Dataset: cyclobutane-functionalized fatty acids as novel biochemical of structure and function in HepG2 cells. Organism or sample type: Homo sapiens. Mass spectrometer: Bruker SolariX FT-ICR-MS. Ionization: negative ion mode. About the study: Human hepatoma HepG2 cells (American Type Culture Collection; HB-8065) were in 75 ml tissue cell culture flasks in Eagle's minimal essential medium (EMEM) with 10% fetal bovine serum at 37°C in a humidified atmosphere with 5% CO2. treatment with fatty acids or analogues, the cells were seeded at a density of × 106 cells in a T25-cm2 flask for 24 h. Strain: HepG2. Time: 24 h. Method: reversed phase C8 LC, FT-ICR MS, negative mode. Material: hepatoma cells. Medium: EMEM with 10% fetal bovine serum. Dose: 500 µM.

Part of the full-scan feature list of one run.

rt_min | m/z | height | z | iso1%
25.53 | 749.498 | 8.9e4 | - | -
25.55 | 826.558 | 1.3e5 | - | -
25.55 | 664.510 | 1.2e5 | - | -
25.55 | 278.859 | 6.8e4 | - | -
25.56 | 783.480 | 1.1e5 | - | -
25.56 | 444.801 | 9.8e4 | - | -
25.58 | 357.249 | 1.4e5 | - | -
25.58 | 142.908 | 1.2e5 | - | -
25.58 | 814.540 | 1.1e5 | - | -
25.59 | 765.490 | 1.3e5 | - | -
25.59 | 836.500 | 1.2e5 | - | -
25.59 | 688.450 | 7.4e4 | - | -
25.59 | 268.202 | 5.8e4 | - | -
25.61 | 1631.026 | 1.3e5 | - | -
25.61 | 806.555 | 1.0e5 | - | -
25.62 | 807.575 | 1.4e5 | - | -
25.62 | 829.557 | 9.6e4 | - | -
25.62 | 747.583 | 8.5e4 | - | -
25.64 | 748.495 | 1.5e5 | - | -
25.64 | 715.462 | 1.2e5 | - | -
25.65 | 1445.026 | 1.4e5 | - | -
25.65 | 1468.968 | 1.4e5 | - | -
25.65 | 826.516 | 1.2e5 | - | -
25.65 | 836.543 | 1.1e5 | - | -
25.67 | 1050.639 | 1.3e5 | - | -
25.67 | 713.519 | 9.0e4 | - | -
25.68 | 741.466 | 9.6e4 | - | -
25.71 | 809.493 | 1.5e5 | - | -
25.71 | 741.554 | 1.0e5 | - | -
25.73 | 370.257 | 1.3e5 | 2 | 56
25.73 | 148.112 | 1.1e5 | - | -
25.74 | 373.791 | 8.3e4 | - | -
25.74 | 250.850 | 8.1e4 | - | -
25.76 | 832.574 | 1.0e5 | - | -
25.76 | 246.852 | 8.7e4 | - | -
25.79 | 1524.016 | 1.4e5 | - | -
25.79 | 270.859 | 1.3e5 | - | -
25.83 | 268.202 | 6.3e4 | - | -
25.85 | 263.857 | 9.2e4 | - | -
25.86 | 1559.008 | 1.2e5 | - | -
25.86 | 750.556 | 1.2e5 | - | -
25.86 | 819.572 | 1.0e5 | - | -
25.88 | 1140.680 | 1.2e5 | - | -
25.89 | 775.513 | 1.1e5 | - | -
25.91 | 806.557 | 1.4e5 | - | -
25.92 | 840.541 | 1.3e5 | - | -
25.94 | 813.546 | 9.1e4 | - | -
25.94 | 1166.697 | 8.2e4 | - | -
25.94 | 841.557 | 8.2e4 | - | -
25.95 | 777.547 | 1.4e5 | - | -
25.95 | 1548.020 | 1.2e5 | - | -
25.95 | 762.511 | 1.0e5 | - | -
25.98 | 747.574 | 1.5e5 | - | -
25.98 | 674.470 | 1.4e5 | - | -
25.98 | 667.529 | 9.7e4 | - | -
26.00 | 891.571 | 1.1e5 | - | -
26.00 | 981.097 | 1.1e5 | - | -
26.01 | 270.859 | 1.3e5 | 3 | 52
26.01 | 249.532 | 1.1e5 | - | -
26.03 | 728.522 | 1.1e5 | - | -
26.04 | 699.481 | 1.3e5 | - | -
26.04 | 832.571 | 1.0e5 | - | -
26.07 | 748.534 | 1.5e5 | - | -
26.07 | 1560.017 | 1.3e5 | - | -
26.07 | 803.562 | 1.1e5 | - | -
26.09 | 1496.993 | 1.4e5 | - | -
26.09 | 213.180 | 1.1e5 | - | -
26.09 | 148.112 | 8.7e4 | - | -
26.09 | 242.850 | 8.3e4 | - | -
26.09 | 267.865 | 7.4e4 | - | -
26.09 | 828.083 | 7.3e4 | - | -
26.10 | 807.574 | 1.3e5 | - | -
26.12 | 1360.997 | 1.5e5 | 1 | 107
26.12 | 809.494 | 1.2e5 | - | -
26.13 | 806.556 | 1.3e5 | - | -
26.13 | 768.493 | 1.1e5 | - | -
26.13 | 247.519 | 7.0e4 | - | -
26.15 | 918.587 | 1.5e5 | - | -
26.15 | 778.548 | 1.0e5 | - | -
26.16 | 776.565 | 9.6e4 | - | -
26.19 | 981.098 | 1.4e5 | - | -
26.19 | 819.551 | 1.1e5 | - | -
26.21 | 829.512 | 1.4e5 | - | -
26.21 | 859.667 | 8.6e4 | - | -
26.22 | 840.554 | 1.1e5 | - | -
26.24 | 803.522 | 1.1e5 | - | -
26.24 | 736.512 | 1.1e5 | - | -
26.24 | 1052.656 | 1.1e5 | - | -
26.27 | 1479.037 | 1.4e5 | 1 | 102
26.28 | 1550.033 | 1.4e5 | 1 | 109
26.28 | 792.563 | 1.0e5 | - | -
26.28 | 650.559 | 9.5e4 | - | -
26.30 | 267.530 | 1.5e5 | - | -
26.30 | 766.596 | 1.5e5 | - | -
26.30 | 1553.048 | 1.2e5 | - | -
26.30 | 1522.007 | 1.2e5 | - | -
26.30 | 264.195 | 1.1e5 | 3 | 52
26.30 | 153.516 | 9.7e4 | - | -
26.30 | 792.504 | 9.1e4 | - | -
26.31 | 191.640 | 6.9e4 | - | -
26.32 | 1101.230 | 1.5e5 | - | -
26.32 | 1555.980 | 1.2e5 | - | -
26.32 | 383.291 | 8.3e4 | - | -
26.32 | 854.557 | 7.9e4 | - | -
26.34 | 1535.086 | 1.5e5 | - | -
26.34 | 511.734 | 1.5e5 | 3 | 55
26.34 | 879.570 | 1.4e5 | - | -
26.34 | 1100.232 | 1.3e5 | - | -
26.35 | 768.554 | 1.2e5 | - | -
26.38 | 888.651 | 1.3e5 | - | -
26.41 | 856.627 | 1.1e5 | - | -
26.44 | 725.518 | 6.7e4 | - | -
26.47 | 1002.678 | 1.2e5 | - | -
26.49 | 976.662 | 1.3e5 | - | -
26.49 | 717.481 | 1.2e5 | - | -
26.52 | 716.462 | 1.2e5 | - | -
26.55 | 358.257 | 1.2e5 | - | -
26.55 | 870.522 | 9.9e4 | - | -
26.58 | 693.552 | 1.4e5 | - | -
26.58 | 742.440 | 1.2e5 | - | -
26.58 | 984.675 | 9.8e4 | - | -
26.58 | 143.311 | 8.3e4 | - | -
26.58 | 779.499 | 8.2e4 | - | -
26.59 | 371.766 | 1.3e5 | - | -
26.59 | 750.493 | 9.7e4 | - | -
26.59 | 491.396 | 8.4e4 | 3 | 110
26.61 | 960.668 | 1.4e5 | - | -
26.61 | 1532.012 | 1.3e5 | - | -
26.61 | 335.584 | 1.1e5 | - | -
26.61 | 1007.643 | 1.0e5 | - | -
26.61 | 371.290 | 7.3e4 | - | -
26.62 | 486.724 | 9.7e4 | 3 | 78
26.64 | 716.548 | 1.3e5 | - | -
26.64 | 785.494 | 1.0e5 | - | -
26.64 | 649.391 | 6.2e4 | - | -
26.65 | 148.716 | 9.4e4 | - | -
26.65 | 358.771 | 7.8e4 | - | -
26.65 | 728.508 | 6.8e4 | - | -
26.68 | 768.507 | 1.1e5 | - | -
26.68 | 290.235 | 9.1e4 | - | -
26.70 | 724.512 | 1.5e5 | 1 | 56
26.70 | 981.097 | 1.3e5 | - | -
26.70 | 776.476 | 1.2e5 | - | -
26.73 | 756.526 | 1.2e5 | - | -
26.73 | 841.557 | 9.7e4 | - | -
26.74 | 1035.701 | 1.4e5 | - | -
26.74 | 388.267 | 1.1e5 | - | -
26.74 | 388.782 | 8.4e4 | - | -
26.79 | 778.513 | 1.3e5 | - | -
26.79 | 805.542 | 1.2e5 | - | -
26.79 | 155.317 | 8.2e4 | - | -
26.80 | 804.575 | 9.2e4 | - | -
26.82 | 776.573 | 1.2e5 | - | -
26.82 | 760.495 | 1.0e5 | - | -
26.83 | 844.562 | 1.1e5 | - | -
26.86 | 1173.245 | 1.5e5 | 1 | 96
26.86 | 1561.040 | 1.5e5 | - | -
26.86 | 1511.021 | 1.4e5 | - | -
26.88 | 832.575 | 1.4e5 | - | -
26.88 | 653.579 | 1.1e5 | - | -
26.88 | 776.467 | 8.6e4 | - | -
26.89 | 708.598 | 1.5e5 | - | -
26.91 | 1482.002 | 1.4e5 | - | -
26.91 | 786.509 | 9.6e4 | - | -
26.91 | 401.289 | 8.4e4 | - | -
26.92 | 1480.044 | 1.1e5 | - | -
26.95 | 776.476 | 1.3e5 | - | -
26.95 | 259.527 | 6.2e4 | - | -
26.98 | 819.573 | 1.4e5 | - | -
27.06 | 267.865 | 1.4e5 | - | -
27.06 | 750.569 | 9.2e4 | - | -
27.07 | 732.528 | 1.2e5 | - | -
27.09 | 1537.045 | 1.5e5 | - | -
27.12 | 831.526 | 1.3e5 | - | -
27.12 | 776.592 | 7.1e4 | - | -
27.13 | 709.594 | 1.1e5 | - | -
27.15 | 834.506 | 7.9e4 | - | -
27.15 | 153.719 | 7.7e4 | - | -
27.16 | 693.592 | 1.1e5 | - | -
27.16 | 669.085 | 8.9e4 | - | -
27.16 | 760.495 | 8.0e4 | - | -
27.18 | 384.272 | 1.1e5 | - | -
27.18 | 401.289 | 8.7e4 | - | -
27.19 | 749.550 | 1.2e5 | - | -
27.19 | 792.509 | 8.3e4 | - | -
27.21 | 1758.186 | 1.1e5 | - | -
27.21 | 344.928 | 8.4e4 | 3 | 78
27.21 | 259.527 | 6.6e4 | - | -
27.27 | 871.525 | 1.0e5 | - | -
27.28 | 778.549 | 1.4e5 | - | -
27.30 | 805.542 | 1.3e5 | - | -
27.33 | 767.500 | 9.6e4 | - | -
27.34 | 778.513 | 1.0e5 | - | -
27.34 | 802.580 | 8.2e4 | - | -
27.37 | 694.619 | 8.7e4 | - | -
27.39 | 766.496 | 1.4e5 | - | -
27.39 | 776.573 | 1.3e5 | - | -
27.39 | 807.574 | 1.2e5 | - | -
27.39 | 700.513 | 9.3e4 | - | -
27.39 | 276.203 | 8.0e4 | - | -
